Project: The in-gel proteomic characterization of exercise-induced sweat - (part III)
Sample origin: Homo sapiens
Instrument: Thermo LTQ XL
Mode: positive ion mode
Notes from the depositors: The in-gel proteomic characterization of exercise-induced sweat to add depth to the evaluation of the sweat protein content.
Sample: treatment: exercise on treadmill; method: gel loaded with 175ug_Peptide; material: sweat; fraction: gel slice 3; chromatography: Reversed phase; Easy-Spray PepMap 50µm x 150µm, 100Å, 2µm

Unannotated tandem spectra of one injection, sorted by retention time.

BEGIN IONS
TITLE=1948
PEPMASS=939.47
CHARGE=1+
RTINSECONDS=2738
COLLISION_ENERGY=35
710.47 100
921.43 5
922.51 32
END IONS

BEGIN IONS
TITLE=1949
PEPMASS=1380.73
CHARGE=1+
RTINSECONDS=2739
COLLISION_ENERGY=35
693.44 4
710.44 100
922.62 5
1121.82 5
1139.66 5
1196.62 19
1332.66 4
1344.96 13
1345.80 20
1350.79 6
1362.10 7
1362.78 57
1363.74 55
END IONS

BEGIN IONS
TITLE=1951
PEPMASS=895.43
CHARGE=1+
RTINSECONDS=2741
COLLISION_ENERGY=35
453.34 9
481.22 7
552.39 28
580.35 18
651.38 14
679.32 7
681.32 41
727.38 16
748.40 10
749.89 8
750.54 47
766.40 15
778.32 80
780.53 14
796.40 100
849.42 21
850.48 10
859.14 8
867.45 100
876.67 15
877.46 89
878.44 7
END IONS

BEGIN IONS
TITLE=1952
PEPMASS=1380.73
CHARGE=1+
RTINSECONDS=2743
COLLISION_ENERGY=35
710.42 100
825.50 7
1121.56 6
1139.62 5
1196.67 16
1344.65 6
1345.73 22
1350.80 5
1362.69 60
1363.68 53
END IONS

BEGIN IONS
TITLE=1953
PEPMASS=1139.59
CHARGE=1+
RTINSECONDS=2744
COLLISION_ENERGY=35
710.46 100
825.42 6
836.87 5
922.66 5
932.57 5
951.27 4
959.03 5
1025.61 5
1045.53 6
1092.53 4
1094.72 5
1104.56 5
1109.54 9
1110.63 6
1120.72 17
1121.62 23
1122.61 38
1123.97 5
END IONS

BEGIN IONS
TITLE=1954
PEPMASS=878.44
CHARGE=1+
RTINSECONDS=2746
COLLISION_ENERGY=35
551.31 14
579.38 7
650.40 9
664.43 13
692.45 11
741.28 7
747.51 8
749.44 7
761.37 19
763.43 10
764.62 12
765.43 61
779.49 13
832.63 10
833.52 21
842.42 7
843.46 18
849.90 18
850.51 59
859.90 40
860.68 100
861.49 95
END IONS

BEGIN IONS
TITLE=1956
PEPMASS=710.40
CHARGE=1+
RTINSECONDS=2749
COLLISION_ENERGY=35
242.08 19
267.13 15
295.02 9
305.23 13
322.14 7
388.61 5
389.25 23
405.20 5
423.41 10
452.36 90
469.29 12
491.34 5
508.25 5
519.40 6
536.23 5
580.42 7
658.41 9
675.45 51
676.41 66
691.06 5
692.32 46
693.50 100
END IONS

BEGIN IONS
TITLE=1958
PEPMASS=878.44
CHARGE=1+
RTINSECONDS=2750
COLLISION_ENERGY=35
480.21 6
551.27 14
579.32 7
650.46 7
651.40 6
664.45 11
692.46 9
747.40 7
748.44 6
749.43 7
761.38 15
763.52 8
765.31 64
779.42 14
832.61 8
833.48 18
843.43 19
849.87 16
850.54 56
859.64 20
860.61 100
861.50 92
END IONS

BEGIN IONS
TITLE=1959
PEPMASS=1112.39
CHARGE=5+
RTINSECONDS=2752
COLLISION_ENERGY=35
758.51 15
836.85 18
932.56 24
951.86 18
953.59 15
959.02 53
1045.77 22
1053.15 46
1171.61 39
1195.97 30
1196.60 27
1201.67 34
1220.87 26
1225.11 100
1251.16 20
1253.44 39
1281.44 19
1282.18 29
1334.61 18
1343.52 25
1344.53 24
1437.64 40
END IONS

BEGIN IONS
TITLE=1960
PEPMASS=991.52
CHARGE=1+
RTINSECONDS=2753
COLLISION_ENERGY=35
551.22 7
664.40 7
728.42 39
729.50 8
743.42 7
763.59 7
860.62 12
861.54 9
876.53 12
877.58 23
878.54 61
892.48 15
929.54 8
946.60 30
947.73 7
955.40 8
956.43 15
962.68 21
963.60 39
972.55 38
973.58 100
974.62 63
END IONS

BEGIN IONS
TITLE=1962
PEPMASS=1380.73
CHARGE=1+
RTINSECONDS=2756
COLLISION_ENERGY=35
710.41 100
825.54 5
1121.58 5
1196.64 17
1344.81 9
1345.75 19
1350.59 5
1362.16 15
1362.91 48
1363.80 45
END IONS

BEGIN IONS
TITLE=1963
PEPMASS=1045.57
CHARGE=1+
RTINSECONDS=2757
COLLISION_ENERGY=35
391.06 4
521.15 8
590.32 5
634.20 6
741.50 9
758.46 17
827.55 7
828.52 5
845.49 7
931.62 4
983.70 4
997.57 8
1001.57 37
1009.53 14
1010.53 11
1015.58 33
1026.87 14
1027.63 100
1028.61 39
END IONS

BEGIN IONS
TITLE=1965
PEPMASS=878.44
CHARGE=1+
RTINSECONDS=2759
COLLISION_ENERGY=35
551.25 12
579.27 7
650.34 8
651.37 7
664.41 10
666.32 8
692.43 8
749.40 6
761.45 16
763.49 9
764.66 13
765.41 53
779.42 15
832.70 10
833.53 17
842.38 7
843.41 17
849.86 17
850.52 56
859.68 21
860.61 100
861.49 89
END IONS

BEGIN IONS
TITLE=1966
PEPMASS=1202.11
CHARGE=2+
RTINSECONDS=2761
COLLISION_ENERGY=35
580.30 20
710.46 22
758.43 14
826.61 18
827.52 12
940.58 18
951.94 13
1027.68 16
1045.58 26
1124.71 13
1139.73 13
1141.74 39
1142.71 18
1157.82 24
1166.75 22
1171.66 31
1172.79 16
1183.73 87
1184.72 100
1185.71 21
1823.99 62
1824.96 47
END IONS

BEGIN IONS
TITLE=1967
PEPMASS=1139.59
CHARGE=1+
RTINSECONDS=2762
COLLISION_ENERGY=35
710.45 100
959.04 5
1045.60 4
1104.80 5
1105.65 5
1109.63 7
1110.75 4
1120.68 14
1121.61 21
1122.58 33
1123.68 5
END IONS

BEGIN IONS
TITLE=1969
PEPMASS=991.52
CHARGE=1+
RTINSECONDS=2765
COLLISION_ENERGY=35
664.38 12
728.46 54
729.55 18
763.44 11
764.43 9
777.56 10
805.40 12
860.53 18
861.43 9
862.49 10
876.60 16
877.70 25
878.57 85
892.56 21
945.62 11
946.57 23
956.47 18
962.80 21
963.55 61
972.77 50
973.71 100
974.68 100
END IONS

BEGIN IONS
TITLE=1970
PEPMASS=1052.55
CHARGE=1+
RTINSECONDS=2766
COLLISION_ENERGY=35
710.44 100
825.38 5
1034.55 12
1035.51 24
END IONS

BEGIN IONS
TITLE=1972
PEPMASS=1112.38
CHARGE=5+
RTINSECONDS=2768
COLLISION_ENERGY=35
836.89 18
932.58 20
953.06 19
958.97 47
1045.61 21
1053.00 23
1053.62 24
1171.50 38
1196.15 41
1201.69 35
1220.64 33
1224.46 23
1225.21 100
1253.16 31
1281.41 17
1282.06 28
1334.56 20
1335.48 17
1344.01 32
1437.25 18
1437.90 20
1438.69 23
END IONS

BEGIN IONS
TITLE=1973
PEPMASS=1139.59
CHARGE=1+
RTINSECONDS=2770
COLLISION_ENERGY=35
710.40 100
825.41 6
932.66 4
1045.65 5
1076.56 4
1094.65 7
1104.63 5
1109.66 10
1110.74 5
1118.44 5
1120.62 17
1121.63 22
1122.60 35
1124.12 9
END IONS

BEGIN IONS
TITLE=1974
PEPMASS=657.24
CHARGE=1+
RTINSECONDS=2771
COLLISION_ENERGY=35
203.98 13
274.22 10
366.18 31
510.13 8
527.15 7
539.24 7
562.58 11
563.25 16
585.25 7
595.25 9
601.58 10
611.22 12
613.33 11
618.85 8
620.98 14
628.35 13
636.84 15
638.28 39
639.15 100
640.10 19
647.57 23
649.13 14
END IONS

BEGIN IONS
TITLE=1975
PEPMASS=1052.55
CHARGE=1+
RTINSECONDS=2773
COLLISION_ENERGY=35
710.43 100
825.55 4
1033.93 5
1034.97 10
1035.64 23
END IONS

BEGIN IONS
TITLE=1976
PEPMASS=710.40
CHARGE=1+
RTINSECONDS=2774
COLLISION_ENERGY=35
242.11 21
267.11 20
295.01 12
305.23 15
322.24 8
389.22 32
418.39 10
423.33 9
434.30 8
452.22 84
469.39 15
508.27 8
580.19 8
615.89 8
658.36 9
665.83 9
674.59 11
675.51 72
676.52 76
691.79 25
692.54 57
693.52 100
END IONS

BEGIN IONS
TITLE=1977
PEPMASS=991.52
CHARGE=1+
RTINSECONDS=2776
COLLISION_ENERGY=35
551.39 11
664.50 12
728.54 50
729.50 14
763.54 9
805.54 12
859.81 11
860.57 17
861.41 11
876.61 11
877.74 18
878.50 76
892.64 18
945.79 9
946.56 25
955.25 9
956.38 23
962.92 21
963.62 50
972.79 40
973.71 100
974.59 86
END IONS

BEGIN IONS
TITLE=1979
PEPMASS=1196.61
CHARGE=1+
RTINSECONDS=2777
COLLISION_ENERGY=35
693.44 5
710.39 100
1131.64 4
1160.75 6
1161.61 8
1166.55 5
1178.66 50
1179.63 48
END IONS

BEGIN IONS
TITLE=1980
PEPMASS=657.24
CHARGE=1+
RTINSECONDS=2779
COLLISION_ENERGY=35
204.12 47
253.24 12
292.07 13
366.13 85
528.85 12
542.99 10
562.15 14
563.03 27
598.85 12
601.34 19
610.74 14
612.89 21
621.10 16
622.22 13
628.26 11
636.80 15
638.28 49
639.26 100
640.19 30
647.98 16
648.93 15
656.99 10
END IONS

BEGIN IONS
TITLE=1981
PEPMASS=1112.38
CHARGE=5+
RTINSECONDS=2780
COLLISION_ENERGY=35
932.59 22
952.95 20
958.75 34
959.45 21
1045.65 27
1052.82 29
1053.46 26
1093.77 23
1171.13 21
1171.76 24
1195.97 37
1196.71 21
1201.64 36
1225.00 100
1252.95 28
1253.57 20
1258.36 19
1281.80 46
1334.49 20
1343.47 30
1437.31 20
1438.10 37
END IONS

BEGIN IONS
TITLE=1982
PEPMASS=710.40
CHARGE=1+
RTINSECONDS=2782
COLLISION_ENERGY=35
242.10 22
267.18 20
295.12 17
304.67 9
305.35 15
322.21 7
389.32 29
423.19 10
451.52 9
452.26 100
469.39 25
508.14 11
580.35 8
650.45 9
664.34 11
665.57 10
674.11 11
675.38 77
676.41 74
691.76 34
692.58 66
693.47 99
END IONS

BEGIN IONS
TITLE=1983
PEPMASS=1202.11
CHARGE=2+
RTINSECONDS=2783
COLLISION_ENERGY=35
580.36 17
710.45 23
826.58 18
940.60 17
951.73 14
1027.61 15
1045.62 23
1046.75 17
1123.49 16
1139.68 18
1141.74 41
1142.73 19
1157.79 27
1165.70 17
1166.70 20
1167.69 16
1171.83 20
1183.75 73
1184.75 100
1185.78 22
1823.93 67
1824.93 48
END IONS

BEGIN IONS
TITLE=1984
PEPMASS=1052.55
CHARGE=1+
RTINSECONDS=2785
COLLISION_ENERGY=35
710.44 100
825.53 6
1017.54 4
1034.78 9
1035.69 24
END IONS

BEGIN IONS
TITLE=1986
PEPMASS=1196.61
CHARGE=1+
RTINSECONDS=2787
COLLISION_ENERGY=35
693.43 4
710.44 100
1121.71 4
1131.60 4
1160.56 5
1161.64 10
1166.69 5
1178.56 49
1179.58 47
END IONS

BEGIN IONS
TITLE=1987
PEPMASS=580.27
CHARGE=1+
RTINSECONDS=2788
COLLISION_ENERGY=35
209.17 4
237.15 26
334.21 5
336.28 11
348.22 10
352.17 11
366.32 4
435.28 5
451.21 13
463.20 31
481.28 51
493.36 5
509.31 5
534.28 20
535.33 12
552.26 100
561.61 12
562.29 41
563.34 8
END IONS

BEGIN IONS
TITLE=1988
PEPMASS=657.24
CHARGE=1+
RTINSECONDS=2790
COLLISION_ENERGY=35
204.05 35
253.39 10
274.02 10
365.98 85
526.45 20
541.25 9
559.20 9
562.83 28
572.00 9
597.59 16
601.55 24
611.12 11
612.68 12
614.27 11
620.30 10
621.15 15
628.48 17
636.95 15
638.31 66
639.16 100
640.19 22
647.44 16
END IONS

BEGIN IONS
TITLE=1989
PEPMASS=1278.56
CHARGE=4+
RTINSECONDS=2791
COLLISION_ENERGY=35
1128.68 8
1165.35 16
1169.30 22
1205.89 100
1207.21 13
1255.97 15
1383.01 10
1431.65 22
1437.00 17
1485.71 72
1607.44 9
END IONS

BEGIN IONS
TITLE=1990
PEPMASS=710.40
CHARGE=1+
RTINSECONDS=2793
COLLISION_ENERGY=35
242.05 34
267.13 13
295.03 19
305.27 11
322.25 7
389.17 35
418.24 14
452.21 91
469.45 17
508.27 9
536.15 7
580.49 9
597.30 8
649.46 7
658.46 9
666.67 8
674.79 8
675.52 62
676.51 74
691.31 11
692.26 62
693.37 100
END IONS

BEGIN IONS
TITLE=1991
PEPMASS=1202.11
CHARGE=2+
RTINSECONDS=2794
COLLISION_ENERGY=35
710.43 20
758.46 16
826.57 17
940.61 16
1027.65 16
1045.64 23
1046.63 14
1124.84 14
1141.75 40
1142.78 15
1157.71 21
1158.67 15
1165.68 13
1166.68 27
1167.68 16
1171.75 24
1172.75 14
1183.65 76
1184.67 100
1185.65 24
1823.96 56
1824.99 25
END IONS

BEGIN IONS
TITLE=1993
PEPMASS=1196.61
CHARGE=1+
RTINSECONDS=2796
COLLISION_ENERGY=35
693.42 5
710.44 100
825.49 4
1131.64 5
1160.62 5
1161.70 9
1166.70 4
1178.58 56
1179.56 50
END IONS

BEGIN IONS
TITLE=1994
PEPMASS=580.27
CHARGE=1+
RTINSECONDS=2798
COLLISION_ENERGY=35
209.17 4
237.09 25
334.15 4
336.25 11
348.18 10
352.18 11
435.25 5
451.33 12
463.17 31
481.24 50
493.16 7
509.28 5
534.27 20
535.32 10
552.25 100
561.78 17
562.38 36
563.30 8
END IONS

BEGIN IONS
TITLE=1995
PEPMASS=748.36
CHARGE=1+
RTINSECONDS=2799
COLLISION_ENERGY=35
348.26 6
405.20 8
463.28 5
481.18 11
504.34 6
532.28 7
534.24 26
552.25 8
562.28 9
580.30 65
603.31 53
619.35 7
631.28 100
633.40 6
649.29 48
702.35 37
703.37 8
720.31 56
729.62 7
730.38 63
END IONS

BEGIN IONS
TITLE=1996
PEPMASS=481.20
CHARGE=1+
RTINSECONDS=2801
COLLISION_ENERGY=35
164.13 11
209.14 40
236.59 11
237.22 100
252.11 6
344.16 11
348.14 32
366.21 8
382.18 4
435.18 5
453.32 6
462.37 9
463.28 28
END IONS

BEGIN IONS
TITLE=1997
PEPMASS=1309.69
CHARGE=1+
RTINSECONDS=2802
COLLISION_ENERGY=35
710.45 100
806.60 4
825.59 5
1121.64 6
1139.54 15
1261.67 4
1273.64 5
1274.71 9
1275.70 5
1291.09 7
1291.80 50
1292.78 47
END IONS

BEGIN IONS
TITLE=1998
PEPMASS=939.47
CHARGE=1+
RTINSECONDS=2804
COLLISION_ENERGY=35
710.43 100
902.37 6
922.38 40
END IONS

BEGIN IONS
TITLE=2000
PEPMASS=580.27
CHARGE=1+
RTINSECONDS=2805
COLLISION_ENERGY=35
209.09 5
237.08 26
334.11 5
336.24 12
348.24 10
352.20 10
435.29 5
451.19 13
463.17 32
481.27 54
493.28 6
509.34 4
534.25 22
535.22 10
552.27 100
561.45 6
562.24 49
563.25 8
END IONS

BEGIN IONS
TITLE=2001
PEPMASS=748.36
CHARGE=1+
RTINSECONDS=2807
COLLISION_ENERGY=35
348.20 5
405.14 10
463.16 8
481.31 10
504.42 7
520.18 6
532.16 7
534.25 30
552.34 9
562.19 9
580.25 82
603.34 50
606.46 5
619.43 5
631.33 100
633.49 8
649.29 53
677.32 5
702.32 36
703.45 6
720.44 58
730.26 72
END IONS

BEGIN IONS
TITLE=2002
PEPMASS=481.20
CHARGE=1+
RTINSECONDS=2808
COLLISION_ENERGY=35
164.04 12
209.10 38
237.15 100
252.06 7
344.13 11
347.48 4
348.23 29
366.22 9
453.20 6
462.68 17
463.37 22
END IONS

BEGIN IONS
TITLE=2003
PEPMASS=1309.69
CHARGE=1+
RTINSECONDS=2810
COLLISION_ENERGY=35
710.48 100
806.54 4
825.59 4
1052.54 4
1121.59 6
1139.57 13
1273.78 8
1274.70 7
1275.71 5
1291.69 43
1292.66 46
END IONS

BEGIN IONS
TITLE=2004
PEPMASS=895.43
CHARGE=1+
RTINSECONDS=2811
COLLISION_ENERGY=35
453.25 9
552.28 32
580.27 18
651.50 14
667.39 6
679.30 8
681.32 37
727.50 14
750.32 53
758.56 6
760.37 7
766.39 16
778.33 81
780.44 18
796.39 99
836.98 11
837.76 6
849.50 26
867.42 95
876.25 8
877.37 100
878.41 6
END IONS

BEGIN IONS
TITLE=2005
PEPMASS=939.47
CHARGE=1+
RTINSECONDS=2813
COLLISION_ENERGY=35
710.46 100
902.25 6
921.90 5
922.63 31
END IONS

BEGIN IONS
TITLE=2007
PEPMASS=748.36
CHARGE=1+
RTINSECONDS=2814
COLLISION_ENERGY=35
348.20 5
405.20 11
463.24 8
481.26 13
504.32 7
520.34 5
532.22 8
534.25 33
552.25 9
562.31 13
580.26 89
603.29 55
619.41 5
631.31 100
633.33 8
649.32 55
702.28 39
703.31 7
720.40 62
729.60 7
730.28 73
731.27 6
END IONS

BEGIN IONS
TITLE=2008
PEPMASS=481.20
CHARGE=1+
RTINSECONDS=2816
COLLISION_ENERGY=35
164.11 10
209.11 38
237.12 100
252.05 7
344.16 9
347.58 4
348.25 28
366.01 10
382.17 5
435.17 5
453.31 6
462.38 7
463.17 30
END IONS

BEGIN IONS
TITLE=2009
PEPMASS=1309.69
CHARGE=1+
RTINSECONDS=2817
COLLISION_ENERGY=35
693.44 5
710.41 100
825.60 4
1121.65 7
1139.63 16
1261.62 5
1273.65 6
1274.65 8
1279.70 6
1290.95 6
1291.73 49
1292.68 51
END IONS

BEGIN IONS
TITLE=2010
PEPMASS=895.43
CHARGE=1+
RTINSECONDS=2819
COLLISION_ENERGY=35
453.31 8
481.26 7
552.30 29
580.37 24
651.42 14
667.34 8
681.29 35
727.54 14
742.41 7
748.34 8
750.36 52
766.40 14
778.31 64
780.61 16
796.36 100
836.97 16
849.45 23
850.55 6
867.38 99
876.81 20
877.54 79
878.58 9
END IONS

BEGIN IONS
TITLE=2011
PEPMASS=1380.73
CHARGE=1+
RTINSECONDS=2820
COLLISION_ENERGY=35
693.42 4
710.48 100
825.29 5
1052.58 6
1121.69 7
1196.64 20
1307.12 19
1332.85 5
1344.85 12
1345.78 26
1350.60 8
1362.10 15
1362.86 56
1363.73 60
END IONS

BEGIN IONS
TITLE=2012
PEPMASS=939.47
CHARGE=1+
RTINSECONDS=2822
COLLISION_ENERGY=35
710.41 100
902.34 9
921.00 4
922.45 35
END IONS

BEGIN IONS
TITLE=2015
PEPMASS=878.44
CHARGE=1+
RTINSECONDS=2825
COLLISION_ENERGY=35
480.18 5
551.26 11
579.34 6
650.34 7
664.33 12
666.45 5
692.45 7
748.35 5
749.42 6
761.48 14
763.48 10
765.32 61
779.34 11
832.61 8
833.52 18
842.73 7
843.53 16
849.87 17
850.49 49
859.76 25
860.51 75
861.40 100
END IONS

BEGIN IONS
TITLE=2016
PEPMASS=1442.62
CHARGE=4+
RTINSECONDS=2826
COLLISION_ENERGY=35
1207.37 7
1255.97 12
1260.66 12
1297.18 100
1333.52 7
1369.91 62
1552.84 7
1553.50 28
1558.90 17
1606.87 9
1607.56 73
1704.50 11
1729.20 10
END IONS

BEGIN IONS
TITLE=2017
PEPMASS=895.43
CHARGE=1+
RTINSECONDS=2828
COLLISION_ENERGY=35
384.28 8
453.34 11
552.40 33
580.39 16
651.45 16
667.32 9
679.24 8
681.35 47
727.51 15
748.33 10
750.46 61
766.34 15
778.38 79
780.56 15
796.48 100
837.02 9
849.45 24
850.45 10
866.91 8
867.52 100
876.84 32
877.53 83
END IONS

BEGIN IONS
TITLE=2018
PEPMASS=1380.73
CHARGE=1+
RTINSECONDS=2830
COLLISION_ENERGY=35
710.45 100
922.51 6
1041.52 5
1052.60 4
1121.64 8
1139.53 7
1196.60 17
1307.17 8
1332.89 4
1344.79 8
1345.78 21
1350.95 5
1361.98 10
1362.82 48
1363.73 58
END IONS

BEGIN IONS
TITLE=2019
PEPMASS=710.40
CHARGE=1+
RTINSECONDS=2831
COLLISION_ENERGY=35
241.93 17
267.08 18
271.26 8
295.13 14
305.20 10
354.37 7
389.17 34
418.34 11
423.22 10
452.26 76
469.22 10
508.15 8
562.53 7
580.33 6
595.79 7
650.64 9
674.17 13
675.41 47
676.36 62
691.61 20
692.43 55
693.47 100
END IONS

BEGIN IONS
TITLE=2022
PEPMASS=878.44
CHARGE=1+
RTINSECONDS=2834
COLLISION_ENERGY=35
551.33 12
579.25 8
650.43 6
664.42 9
666.39 6
692.43 7
748.41 6
761.39 14
762.36 6
763.60 9
764.78 11
765.50 47
779.39 16
832.69 9
833.53 17
842.33 6
843.36 16
849.80 13
850.49 56
859.63 22
860.56 82
861.49 100
END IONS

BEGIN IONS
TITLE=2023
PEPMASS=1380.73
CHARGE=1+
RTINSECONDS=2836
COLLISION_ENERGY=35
710.45 100
922.57 5
1121.70 6
1196.61 20
1307.12 11
1332.73 4
1343.19 5
1344.14 5
1344.88 7
1345.75 24
1350.65 8
1362.15 13
1362.81 62
1363.73 61
END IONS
